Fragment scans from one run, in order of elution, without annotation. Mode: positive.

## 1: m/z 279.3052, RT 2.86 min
msms <- data.frame(mzs = c(125.1480, 149.1152, 199.0749, 201.1097, 204.7791, 205.1658, 217.2420, 219.1755, 223.1164, 243.2375, 261.2527),
  intensities = c(2, 100, 3, 10, 15, 49, 3, 36, 12, 6, 3))

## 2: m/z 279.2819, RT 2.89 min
msms <- data.frame(mzs = c(133.1483, 149.1134, 167.1171, 201.0334, 205.1456, 215.2108, 219.0953, 222.9284, 233.1483, 261.2200),
  intensities = c(7, 100, 2, 3, 34, 4, 34, 5, 2, 8))

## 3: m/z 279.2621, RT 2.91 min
msms <- data.frame(mzs = c(149.0910, 178.1166, 201.1324, 205.1670, 215.1169, 219.1278, 233.2257, 243.1795, 261.2111),
  intensities = c(100, 2, 4, 25, 2, 45, 5, 2, 2))

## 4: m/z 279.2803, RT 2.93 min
msms <- data.frame(mzs = c(149.1198, 167.0381, 191.0625, 197.1794, 201.1183, 205.1548, 218.7741, 219.1228, 223.2112, 235.0854, 261.2450),
  intensities = c(100, 4, 3, 3, 11, 54, 2, 51, 4, 3, 7))

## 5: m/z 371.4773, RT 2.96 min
msms <- data.frame(mzs = c(143.0990, 146.1658, 147.1755, 149.1787, 173.1780, 191.1505, 192.0854, 193.2105, 223.1794, 240.9013, 241.2163, 243.1169, 259.2516, 260.0545, 261.1480, 279.0857, 336.2479, 353.2862, 354.1297, 355.1294),
  intensities = c(4, 13, 100, 3, 2, 7, 6, 6, 3, 16, 32, 5, 74, 2, 3, 9, 6, 6, 7, 13))

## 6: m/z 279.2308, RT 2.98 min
msms <- data.frame(mzs = c(149.1012, 167.0860, 173.0541, 197.2421, 201.1092, 205.1417, 219.1060, 223.1205, 261.2659, 263.2421),
  intensities = c(100, 2, 2, 3, 14, 37, 69, 3, 6, 3))

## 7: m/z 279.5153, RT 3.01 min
msms <- data.frame(mzs = c(149.1291, 166.9296, 187.2108, 201.1319, 205.1426, 219.1177, 221.0859, 233.1219, 261.2989),
  intensities = c(100, 2, 3, 11, 71, 97, 4, 5, 6))

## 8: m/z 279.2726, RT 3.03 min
msms <- data.frame(mzs = c(149.1226, 163.0857, 167.2095, 191.2045, 201.1066, 205.0866, 209.0857, 218.1793, 219.1520, 233.1516, 243.1803, 260.1553),
  intensities = c(100, 5, 2, 5, 9, 52, 2, 3, 62, 3, 3, 3))

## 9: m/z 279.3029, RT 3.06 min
msms <- data.frame(mzs = c(149.0960, 167.1862, 201.1330, 205.1510, 219.1586, 223.2140, 243.1921, 261.1793),
  intensities = c(100, 2, 11, 38, 75, 6, 4, 3))

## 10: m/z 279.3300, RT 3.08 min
msms <- data.frame(mzs = c(149.1308, 191.2354, 201.0717, 204.1479, 205.0780, 219.1129, 223.1926, 237.0858, 243.1475, 261.1716),
  intensities = c(100, 6, 9, 2, 50, 51, 7, 3, 2, 3))

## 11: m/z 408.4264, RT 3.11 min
msms <- data.frame(mzs = c(135.1480, 139.1731, 149.1168, 175.2055, 192.0244, 193.2500, 211.1918, 225.2111, 227.1826, 243.1678, 261.2547, 319.2731, 331.2409, 337.2915, 349.2198, 354.8683, 355.2735, 373.2694, 390.3380),
  intensities = c(2, 6, 3, 83, 3, 92, 12, 2, 3, 5, 4, 5, 7, 5, 4, 10, 100, 3, 3))

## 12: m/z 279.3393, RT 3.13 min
msms <- data.frame(mzs = c(149.0894, 201.1474, 204.7742, 205.1280, 208.2418, 217.1796, 219.1544, 233.1168, 235.2110, 261.0762),
  intensities = c(100, 28, 10, 74, 6, 4, 75, 5, 2, 4))

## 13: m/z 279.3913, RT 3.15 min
msms <- data.frame(mzs = c(149.1021, 173.0853, 201.0642, 203.0683, 205.1204, 219.1272, 223.2498, 243.2421),
  intensities = c(88, 3, 24, 7, 65, 100, 4, 5))

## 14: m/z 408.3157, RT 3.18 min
msms <- data.frame(mzs = c(135.1524, 175.2276, 193.2288, 211.2647, 215.2091, 235.1399, 243.0840, 261.1803, 301.1484, 319.2380, 331.2715, 354.8668, 355.2666, 373.1932),
  intensities = c(3, 67, 100, 4, 3, 2, 2, 3, 2, 7, 10, 15, 67, 11))

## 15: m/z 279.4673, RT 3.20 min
msms <- data.frame(mzs = c(149.1190, 187.1171, 201.1683, 205.0989, 219.1268, 221.1796, 235.0407, 243.2108),
  intensities = c(100, 6, 18, 26, 64, 6, 8, 3))

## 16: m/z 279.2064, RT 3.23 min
msms <- data.frame(mzs = c(149.1246, 161.1797, 191.1794, 201.1462, 204.7565, 205.1338, 219.0910, 235.1483, 249.3045, 260.9950),
  intensities = c(100, 3, 3, 17, 3, 29, 53, 4, 3, 3))

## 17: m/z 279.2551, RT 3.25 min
msms <- data.frame(mzs = c(149.1107, 201.1505, 205.0878, 218.0233, 219.1399, 223.1054, 243.2577, 261.1731),
  intensities = c(100, 10, 56, 3, 70, 6, 9, 3))

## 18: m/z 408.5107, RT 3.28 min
msms <- data.frame(mzs = c(135.1793, 151.1794, 191.7903, 192.8619, 193.2077, 199.1172, 200.0860, 233.9640, 243.1486, 261.2864, 303.6795, 319.2552, 331.2505, 337.3284, 341.0350, 355.2646, 372.9386, 373.2598, 380.1483),
  intensities = c(5, 2, 2, 5, 90, 2, 2, 2, 2, 2, 3, 5, 11, 9, 4, 100, 7, 15, 5))

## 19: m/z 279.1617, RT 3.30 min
msms <- data.frame(mzs = c(138.0543, 145.1794, 149.1624, 167.2105, 179.0541, 184.1170, 201.1041, 205.1516, 219.1118, 223.2028, 243.0230, 260.0230, 261.2299),
  intensities = c(4, 3, 100, 5, 3, 2, 28, 55, 63, 5, 3, 3, 4))

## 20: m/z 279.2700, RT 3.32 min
msms <- data.frame(mzs = c(149.1373, 167.1165, 191.1243, 201.1150, 205.1543, 219.0883, 223.1341, 243.1480, 261.2108),
  intensities = c(100, 3, 6, 6, 26, 64, 3, 5, 3))

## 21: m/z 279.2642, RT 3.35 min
msms <- data.frame(mzs = c(149.1421, 167.0228, 173.2047, 191.1529, 201.1184, 205.1214, 219.1334, 261.1094),
  intensities = c(100, 3, 3, 5, 17, 63, 93, 6))

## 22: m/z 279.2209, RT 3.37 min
msms <- data.frame(mzs = c(149.1393, 201.1732, 205.1073, 219.1670, 223.0545, 250.1794, 260.2110, 261.1168),
  intensities = c(100, 4, 30, 26, 4, 3, 2, 2))

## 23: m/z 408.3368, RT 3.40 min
msms <- data.frame(mzs = c(117.1344, 137.1530, 147.1548, 175.2159, 193.2424, 211.2517, 235.1174, 243.1680, 247.2421, 282.7733, 303.0548, 331.2819, 337.3140, 352.3047, 354.9490, 355.2673, 362.2111, 372.9210, 373.2856, 374.9203, 391.2852),
  intensities = c(3, 2, 3, 60, 99, 5, 3, 6, 3, 3, 3, 6, 10, 2, 14, 100, 3, 9, 27, 2, 5))

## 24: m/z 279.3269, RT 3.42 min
msms <- data.frame(mzs = c(149.1354, 173.1997, 191.0563, 201.1606, 203.1169, 205.1712, 215.2500, 217.2110, 219.1423, 260.2729, 261.2241),
  intensities = c(100, 3, 6, 6, 4, 39, 3, 4, 74, 2, 6))

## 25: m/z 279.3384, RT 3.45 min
msms <- data.frame(mzs = c(149.1189, 163.2107, 191.1007, 195.1796, 201.1133, 205.1496, 207.0857, 219.1144, 223.0884, 243.0813, 261.2219),
  intensities = c(100, 3, 4, 3, 11, 40, 4, 93, 4, 3, 7))

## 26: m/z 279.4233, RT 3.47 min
msms <- data.frame(mzs = c(149.0936, 167.1560, 179.0857, 191.0854, 193.2107, 201.1061, 203.0922, 205.1090, 215.2732, 219.0908, 233.1957, 242.9929, 243.2689, 262.1168, 263.1804),
  intensities = c(100, 7, 3, 3, 6, 13, 3, 26, 7, 55, 7, 4, 3, 4, 4))

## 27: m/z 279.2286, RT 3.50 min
msms <- data.frame(mzs = c(149.1310, 191.1859, 201.0939, 201.2445, 205.1481, 215.1513, 219.1186, 223.2061, 233.1424, 243.2111, 261.1932),
  intensities = c(100, 3, 10, 3, 38, 4, 82, 9, 4, 5, 7))

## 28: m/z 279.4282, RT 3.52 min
msms <- data.frame(mzs = c(95.0857, 149.1089, 167.1101, 173.0858, 195.2107, 201.1489, 205.1569, 219.1248, 231.1165, 233.1655, 243.2208, 261.1295, 263.2425),
  intensities = c(2, 100, 3, 2, 3, 12, 69, 85, 2, 5, 4, 8, 2))

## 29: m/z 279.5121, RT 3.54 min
msms <- data.frame(mzs = c(149.0783, 150.8043, 167.1170, 201.2298, 205.0927, 219.1227, 220.1482, 233.2229, 235.1365, 243.1831, 249.1482, 261.2017),
  intensities = c(100, 2, 3, 6, 38, 41, 3, 5, 5, 11, 4, 5))

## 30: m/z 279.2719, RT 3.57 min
msms <- data.frame(mzs = c(149.1275, 159.0856, 161.1558, 179.2107, 181.1171, 191.1171, 201.1346, 203.1377, 204.8270, 205.1548, 215.1482, 219.1487, 233.1785, 235.1485, 243.1813, 247.2105, 249.8987, 260.2106, 261.1552),
  intensities = c(100, 5, 4, 3, 3, 3, 25, 10, 3, 24, 6, 74, 5, 3, 7, 3, 4, 5, 18))

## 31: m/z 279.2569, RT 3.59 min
msms <- data.frame(mzs = c(149.1309, 167.1263, 179.1482, 201.1013, 205.1268, 215.2279, 219.0975, 223.2348, 232.0858, 233.1566, 243.1488, 261.2964),
  intensities = c(100, 7, 5, 2, 33, 5, 53, 3, 4, 12, 15, 5))

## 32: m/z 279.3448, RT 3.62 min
msms <- data.frame(mzs = c(149.1090, 175.2002, 179.1171, 181.1483, 187.1247, 191.1793, 197.1171, 201.0659, 205.1244, 219.1145, 223.2396, 233.1831, 243.1616, 261.1959),
  intensities = c(100, 3, 3, 3, 3, 3, 2, 11, 33, 37, 5, 8, 14, 14))

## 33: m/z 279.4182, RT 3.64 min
msms <- data.frame(mzs = c(141.1483, 149.1114, 165.0634, 167.1791, 173.1111, 179.0858, 187.1795, 189.2108, 201.1498, 203.1026, 205.1506, 215.1192, 219.1134, 233.1965, 243.1698, 261.1752, 261.3007),
  intensities = c(3, 100, 4, 6, 5, 4, 7, 3, 14, 8, 48, 2, 64, 7, 29, 20, 3))

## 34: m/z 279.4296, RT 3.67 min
msms <- data.frame(mzs = c(149.1121, 167.1169, 197.2112, 201.0574, 205.1175, 209.1170, 219.1755, 243.1154, 261.2270),
  intensities = c(100, 4, 2, 8, 21, 3, 42, 4, 9))

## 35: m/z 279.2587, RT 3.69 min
msms <- data.frame(mzs = c(149.1193, 191.2390, 193.0857, 197.1796, 201.1066, 203.1262, 203.9319, 205.1138, 219.1520, 223.1260, 225.1484, 233.2396, 243.1594, 251.1481, 261.1319),
  intensities = c(100, 3, 6, 5, 12, 5, 3, 37, 85, 5, 4, 6, 16, 5, 10))

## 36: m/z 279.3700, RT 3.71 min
msms <- data.frame(mzs = c(149.1290, 157.1634, 164.1171, 173.1794, 191.1205, 201.1908, 205.1505, 217.2731, 219.1177, 219.2677, 223.1625, 233.2176, 243.1484, 261.2015),
  intensities = c(100, 5, 2, 5, 4, 13, 34, 6, 78, 6, 3, 5, 4, 18))

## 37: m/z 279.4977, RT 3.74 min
msms <- data.frame(mzs = c(149.1440, 165.1333, 167.1427, 187.2422, 201.0705, 204.1760, 205.1250, 215.1827, 219.1525, 223.2077, 233.1792, 243.1062, 249.1798, 261.2296),
  intensities = c(100, 3, 3, 3, 18, 2, 49, 8, 80, 5, 3, 11, 3, 26))

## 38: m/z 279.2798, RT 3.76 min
msms <- data.frame(mzs = c(149.1004, 167.1445, 191.1519, 201.1512, 205.1547, 219.1013, 220.2105, 233.2420, 261.1281),
  intensities = c(100, 5, 3, 14, 68, 67, 3, 3, 11))

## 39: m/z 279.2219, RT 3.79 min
msms <- data.frame(mzs = c(132.9920, 149.1099, 191.0950, 197.1794, 201.0605, 205.1625, 215.1811, 219.1087, 261.1914),
  intensities = c(2, 100, 3, 2, 2, 45, 4, 45, 19))

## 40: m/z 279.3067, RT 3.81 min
msms <- data.frame(mzs = c(149.1305, 167.1398, 178.1171, 191.2040, 201.0990, 205.1830, 215.2218, 219.1147, 221.1484, 223.1484, 233.0253, 243.1393, 249.2505, 261.1337, 261.3110, 270.2438),
  intensities = c(100, 6, 3, 4, 16, 62, 5, 76, 3, 5, 4, 6, 8, 13, 4, 3))

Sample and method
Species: Chlosyne lacinia
Preparation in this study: Freeze-dried samples extracted with MeOH:H2O 7:3 with hydrocortisone internal standard; C18 column, water/acetonitrile with 0.1% formic acid gradient; Bruker amaZon SL ion trap, positive mode.
Material: feces
Extract: methanol:water 7:3
Method: positive mode, ion trap
Dataset: C.lacinia e T. diversifolia
